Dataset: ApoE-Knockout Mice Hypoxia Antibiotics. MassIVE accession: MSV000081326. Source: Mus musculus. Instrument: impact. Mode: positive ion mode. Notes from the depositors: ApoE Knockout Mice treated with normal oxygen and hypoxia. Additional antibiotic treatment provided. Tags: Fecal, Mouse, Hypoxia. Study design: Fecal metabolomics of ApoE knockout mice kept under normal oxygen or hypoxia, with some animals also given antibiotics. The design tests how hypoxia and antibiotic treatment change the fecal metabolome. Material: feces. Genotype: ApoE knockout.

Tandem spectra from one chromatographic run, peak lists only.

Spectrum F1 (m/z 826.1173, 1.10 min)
132.082 4.28
138.051 3.84
146.059 10.41
186.074 4.21
188.071 62.35
189.071 7.76
201.122 4.36
204.053 3.92
204.085 7.83
205.096 12.41
477.981 3.25
622.029 100.00
623.034 14.99
624.029 3.84

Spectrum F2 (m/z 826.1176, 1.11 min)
144.081 6.45
145.051 4.64
146.062 6.37
168.064 3.93
186.072 3.54
188.071 74.37
189.073 7.94
204.085 3.14
205.097 15.65
206.108 5.50
225.127 3.22
540.010 5.43
622.030 100.00
623.029 20.59

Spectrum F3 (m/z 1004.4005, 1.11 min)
126.053 16.22
138.056 23.28
168.063 17.81
179.036 16.22
186.077 57.13
189.087 20.98
204.086 100.00
306.167 17.81
316.104 69.68
334.113 58.89
366.139 53.42
537.193 24.16
699.239 33.33
700.248 16.05

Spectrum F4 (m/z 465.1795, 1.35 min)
118.069 4.92
132.084 12.35
144.081 6.23
146.061 26.98
159.092 8.15
175.123 7.31
188.072 100.00
189.074 10.55
205.099 15.11
214.129 5.76
222.060 5.40
229.162 4.68
393.780 4.68
463.201 4.80

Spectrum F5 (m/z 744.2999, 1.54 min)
126.054 30.59
167.033 30.59
168.067 40.28
179.037 33.50
186.076 37.38
189.089 38.60
197.043 37.13
204.086 82.52
229.118 28.39
274.091 100.00
292.100 32.76
316.104 28.64
534.275 50.98
603.291 30.83

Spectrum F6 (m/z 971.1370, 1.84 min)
106.065 25.20
138.055 4.12
160.042 16.77
174.055 15.05
186.077 4.03
192.048 22.62
193.051 3.73
204.088 4.78
274.092 4.87
333.091 4.01
350.115 28.25
351.118 6.06
622.028 100.00
623.031 15.09

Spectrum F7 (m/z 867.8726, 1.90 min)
126.055 19.87
138.057 28.20
167.031 35.08
179.035 18.86
186.078 43.82
197.047 38.55
199.110 17.65
204.087 70.80
205.089 22.11
215.058 28.20
274.092 100.00
366.140 35.69
545.291 31.45
852.483 21.50

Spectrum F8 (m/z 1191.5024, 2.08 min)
337.252 11.90
462.267 100.00
463.270 30.30
464.267 8.21
480.277 71.63
481.280 18.64
498.287 62.89
499.290 20.68
516.297 16.09
1013.575 12.45
1014.580 6.71
1031.587 11.42
1032.591 9.14
1111.543 8.42

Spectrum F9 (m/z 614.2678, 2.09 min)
126.021 11.45
199.149 4.00
208.064 9.38
209.132 5.72
227.143 7.65
319.242 12.01
337.252 38.99
338.255 9.98
462.267 100.00
463.269 28.81
464.266 8.73
480.277 15.41
481.281 4.52
498.286 3.88

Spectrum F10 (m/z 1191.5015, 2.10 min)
337.254 10.83
462.266 100.00
463.270 28.83
464.267 8.50
480.277 69.48
481.279 20.19
498.287 58.94
499.291 18.81
516.298 14.49
1013.580 12.07
1014.581 5.82
1031.588 12.31
1032.591 6.98
1111.546 7.43

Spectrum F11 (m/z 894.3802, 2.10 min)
208.064 4.51
209.133 4.62
319.245 6.33
337.252 25.68
338.257 7.43
462.267 100.00
463.268 26.93
464.266 11.01
480.277 49.41
481.280 15.03
482.278 8.15
498.288 23.91
499.293 8.06
516.296 7.13

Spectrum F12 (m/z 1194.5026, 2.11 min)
337.251 11.85
338.254 7.70
462.267 100.00
463.270 34.86
464.266 10.71
480.276 80.81
481.281 29.20
482.279 10.44
498.287 65.23
499.289 20.65
500.288 9.76
516.296 16.25
1031.589 11.60
1032.596 8.86

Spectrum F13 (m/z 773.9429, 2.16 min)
126.022 46.31
208.064 6.45
319.241 6.87
337.251 23.90
338.254 6.45
355.262 19.82
356.266 4.81
462.266 49.05
463.269 15.34
464.269 4.14
480.276 100.00
481.280 29.03
482.277 8.62
498.287 11.59

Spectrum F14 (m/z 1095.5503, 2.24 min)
337.252 13.70
462.267 100.00
463.268 35.60
464.268 13.40
465.275 4.17
480.276 55.62
481.281 22.61
482.278 5.29
498.287 35.18
499.289 13.72
500.284 4.30
516.294 17.54
517.305 4.46
1015.592 4.58

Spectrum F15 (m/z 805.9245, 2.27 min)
126.022 11.05
208.068 7.96
227.143 12.08
319.242 11.46
337.251 27.81
462.264 100.00
463.194 5.56
463.270 42.29
464.267 10.36
465.273 5.49
480.277 31.91
482.290 6.04
498.286 17.71
511.279 5.15

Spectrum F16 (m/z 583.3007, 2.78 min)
147.115 3.17
148.076 3.12
169.135 11.38
171.111 2.87
176.107 3.78
184.075 3.52
190.122 5.12
217.121 3.60
218.153 100.00
219.158 22.67
220.161 3.26
391.248 3.34
564.196 3.99
565.198 3.43

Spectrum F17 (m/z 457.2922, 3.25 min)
121.102 10.32
122.059 6.47
133.098 6.32
149.129 6.32
159.122 8.78
161.098 7.70
183.122 6.32
187.150 9.25
191.178 7.24
201.165 7.70
210.042 6.32
255.217 6.47
301.238 8.01
457.291 100.00

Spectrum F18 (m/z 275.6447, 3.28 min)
102.089 13.78
104.106 24.60
118.920 15.14
125.101 12.71
131.000 14.60
136.932 15.67
180.959 27.29
184.074 100.00
190.964 23.51
198.975 12.71
202.135 16.76
216.976 38.92
228.975 15.94
240.097 18.38

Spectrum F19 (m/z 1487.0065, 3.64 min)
104.107 8.47
184.074 8.95
478.328 3.00
496.341 100.00
497.344 21.90
498.346 3.30
510.354 1.88
599.440 2.82
991.672 49.41
992.676 24.16
993.678 6.67
994.682 1.72
1487.004 1.23

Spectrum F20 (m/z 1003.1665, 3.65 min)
104.107 44.14
184.074 32.45
459.249 23.17
460.251 5.40
478.329 5.98
496.340 100.00
497.343 27.95
498.344 5.16
510.350 4.45
518.321 66.70
519.323 19.25
520.327 3.71
991.669 13.62
992.670 7.98

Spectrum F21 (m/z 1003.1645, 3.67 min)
104.107 44.19
105.110 5.99
184.074 39.82
313.276 5.43
459.250 26.86
460.246 9.20
496.338 100.00
497.343 27.71
504.341 5.00
518.320 65.48
519.322 16.66
520.323 5.80
991.670 14.01
992.680 8.64

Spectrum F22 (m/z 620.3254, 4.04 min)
197.081 19.65
289.944 9.80
331.954 13.06
373.967 9.62
391.978 9.89
393.970 30.93
413.976 19.29
415.974 15.26
455.990 15.21
475.994 18.19
477.988 36.23
540.006 100.00
541.007 9.12
558.016 35.28

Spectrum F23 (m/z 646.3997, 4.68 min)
86.094 6.74
166.101 9.25
199.023 9.44
221.120 7.32
226.021 6.93
233.118 8.28
289.183 8.67
451.344 6.93
469.363 100.00
470.326 9.63
470.368 40.09
471.377 14.06
644.013 9.44
646.403 8.48

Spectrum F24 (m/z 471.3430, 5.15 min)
105.066 5.52
108.045 8.14
123.120 7.59
125.045 4.83
151.071 9.66
168.173 5.38
273.180 5.10
311.290 13.93
321.276 17.65
322.275 7.73
368.351 9.38
453.198 5.10
468.438 7.45
471.342 100.00

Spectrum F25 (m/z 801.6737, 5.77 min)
97.065 11.15
109.063 10.06
109.102 4.70
184.073 55.18
299.239 5.47
326.303 6.14
365.319 4.80
383.331 18.84
384.331 8.20
401.340 100.00
402.343 27.56
403.347 10.11
538.519 28.03
539.521 13.83

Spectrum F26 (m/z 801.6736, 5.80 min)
79.054 4.51
86.096 5.42
125.003 7.79
161.141 5.64
184.074 100.00
326.295 7.11
327.310 5.08
340.297 4.40
401.339 5.98
462.302 4.63
520.499 6.88
538.431 4.29
538.520 41.87
539.521 30.47

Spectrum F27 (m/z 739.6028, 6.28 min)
131.089 7.91
184.073 15.60
184.891 6.81
187.103 6.81
204.085 9.01
314.174 7.47
342.947 7.03
381.231 6.59
381.296 100.00
382.303 11.43
383.307 12.52
402.734 7.03
415.294 7.03
728.490 7.69

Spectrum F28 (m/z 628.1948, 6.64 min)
223.063 68.07
225.044 35.89
268.980 18.32
281.051 18.20
285.010 44.51
286.012 16.03
299.061 72.75
300.063 19.67
303.019 20.26
355.070 100.00
356.070 42.46
359.028 29.54
371.101 19.62
373.080 15.56

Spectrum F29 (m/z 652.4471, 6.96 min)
176.108 2.51
178.124 6.43
188.109 2.08
218.155 100.00
219.159 16.74
220.157 2.98
254.248 2.51
264.270 9.25
265.275 2.23
435.213 1.88
435.300 80.18
436.225 2.19
436.304 24.57
437.308 4.47

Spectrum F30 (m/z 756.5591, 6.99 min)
133.087 2.86
153.065 3.41
171.101 3.13
177.078 4.24
177.115 2.86
184.073 7.46
203.048 3.32
420.338 2.95
502.361 3.04
505.341 3.13
512.253 3.13
522.272 2.95
540.287 3.87
756.560 100.00
